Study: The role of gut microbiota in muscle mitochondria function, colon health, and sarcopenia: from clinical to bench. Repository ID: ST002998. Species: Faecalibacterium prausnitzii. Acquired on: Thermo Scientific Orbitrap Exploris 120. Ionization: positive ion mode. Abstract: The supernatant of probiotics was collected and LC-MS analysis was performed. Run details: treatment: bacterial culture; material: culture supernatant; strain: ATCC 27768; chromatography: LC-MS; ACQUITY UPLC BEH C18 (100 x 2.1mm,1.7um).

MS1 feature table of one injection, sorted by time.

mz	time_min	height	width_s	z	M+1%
314.1	3.57	1.3e6	6	-	-
1043.6	3.57	1.0e6	4	1	92
818.4	3.57	8.5e5	5	1	46
545.3	3.57	7.3e5	3	-	-
869.9	3.57	5.7e5	3	1	70
898.0	3.57	5.5e5	4	-	-
519.3	3.57	5.5e5	5	-	-
829.4	3.57	5.5e5	4	-	-
1087.6	3.57	4.8e5	5	-	-
632.3	3.57	4.6e5	5	-	-
214.1	3.57	4.5e5	3	-	-
870.4	3.57	4.3e5	3	-	-
83.1	3.57	4.3e5	3	-	-
644.3	3.57	3.3e5	5	-	-
866.9	3.57	3.1e5	5	-	-
1150.6	3.57	2.9e5	5	-	-
676.8	3.57	2.9e5	4	-	-
76.0	3.59	3.5e6	4	-	-
656.4	3.59	1.4e6	4	1	41
780.5	3.59	1.2e6	3	1	57
551.3	3.59	1.1e6	3	-	-
370.2	3.59	1.0e6	5	-	-
886.5	3.59	7.9e5	5	1	49
460.2	3.59	7.1e5	5	-	-
818.9	3.59	7.1e5	4	-	-
298.2	3.59	6.7e5	2	-	-
796.4	3.59	6.1e5	5	-	-
807.4	3.59	5.2e5	5	-	-
241.1	3.59	5.1e5	3	-	-
886.9	3.59	4.4e5	5	-	-
388.2	3.59	4.0e5	7	-	-
500.3	3.59	3.7e5	3	-	-
316.1	3.59	3.6e5	7	-	-
535.2	3.59	3.3e5	6	-	-
323.1	3.59	3.2e5	4	-	-
444.3	3.59	3.0e5	4	-	-
390.8	3.59	2.8e5	3	-	-
224.2	3.59	2.6e5	5	-	-
821.4	3.59	2.6e5	5	-	-
383.2	3.59	2.3e5	7	-	-
